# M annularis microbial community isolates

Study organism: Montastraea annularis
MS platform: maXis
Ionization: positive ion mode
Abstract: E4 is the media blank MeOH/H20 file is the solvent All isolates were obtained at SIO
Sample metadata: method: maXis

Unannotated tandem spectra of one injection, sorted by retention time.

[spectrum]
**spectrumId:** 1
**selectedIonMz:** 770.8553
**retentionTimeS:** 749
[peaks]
498.9041 , 1000
226.9508 , 631
634.8986 , 427
430.9078 , 324
362.9277 , 289
566.3453 , 236
735.7379 , 227
159.9695 , 209
517.7819 , 209
292.9685 , 200
662.3069 , 196
353.2735 , 191
680.9605 , 191
429.9348 , 187
464.9268 , 187
605.8817 , 187
699.7311 , 187
158.9644 , 182

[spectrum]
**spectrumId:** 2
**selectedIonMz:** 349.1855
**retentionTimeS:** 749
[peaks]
349.1883 , 1000
118.0985 , 269
347.1322 , 248
347.2212 , 235
226.9528 , 221
216.9267 , 215
283.9562 , 208
347.1582 , 168
305.2097 , 81

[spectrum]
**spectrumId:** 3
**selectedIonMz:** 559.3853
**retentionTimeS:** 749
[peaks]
559.3863 , 1000
557.4503 , 673
97.0690 , 571
294.9464 , 571
312.8750 , 571
555.8629 , 490
359.4158 , 479
354.9026 , 469
445.8791 , 459
557.3708 , 439
362.9289 , 418
467.8778 , 398
487.7890 , 398
514.3751 , 398
542.8105 , 398
216.9176 , 388
391.8816 , 388
539.8120 , 377

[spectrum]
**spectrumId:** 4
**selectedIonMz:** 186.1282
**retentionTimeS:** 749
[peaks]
159.0952 , 1000
186.1283 , 725
184.1711 , 560
147.9338 , 523
170.0907 , 514
116.9708 , 431
158.1059 , 413
114.9575 , 358
143.9549 , 349
157.0522 , 312
171.1017 , 303
117.9688 , 138
100.9737 , 110

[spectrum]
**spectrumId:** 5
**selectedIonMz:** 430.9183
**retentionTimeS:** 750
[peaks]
226.9533 , 1000
227.9590 , 130
429.3150 , 84
158.9668 , 80
375.2950 , 76
210.9593 , 68
311.3410 , 68
429.2139 , 66
294.9353 , 62
198.1712 , 58
368.8536 , 58
334.9631 , 56
341.9003 , 55
176.9709 , 54
344.1768 , 51
159.9727 , 50
142.0233 , 49
145.0400 , 49

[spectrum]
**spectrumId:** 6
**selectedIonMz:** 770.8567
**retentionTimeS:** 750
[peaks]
226.9511 , 1000
158.9653 , 341
566.8831 , 296
498.9042 , 245
227.9523 , 211
430.9090 , 184
463.7985 , 149
660.2593 , 144
216.9229 , 141
696.8964 , 133
252.9706 , 128
362.9293 , 125
368.8651 , 123
392.8221 , 123
198.9615 , 120
440.9485 , 117
703.5911 , 117
184.7784 , 115

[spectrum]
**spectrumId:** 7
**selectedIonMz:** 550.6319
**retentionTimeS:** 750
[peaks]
550.6260 , 1000
207.1032 , 168
548.3328 , 157
376.8842 , 151
412.8602 , 137
276.9311 , 134
226.9491 , 131
548.4026 , 131
289.1099 , 128
294.9388 , 128
462.8053 , 125
277.9250 , 122
434.9014 , 122
465.2302 , 122
283.2655 , 117
413.3533 , 117
547.8345 , 117
451.8108 , 114

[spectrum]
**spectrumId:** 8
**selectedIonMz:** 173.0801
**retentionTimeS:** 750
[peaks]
160.1088 , 1000
120.0842 , 880
148.1319 , 776
128.0632 , 759
145.0863 , 759
159.0954 , 742
138.9821 , 690
145.0728 , 690
171.1058 , 690
106.0625 , 621
147.0880 , 517
158.9745 , 500
145.0786 , 483
158.0905 , 397
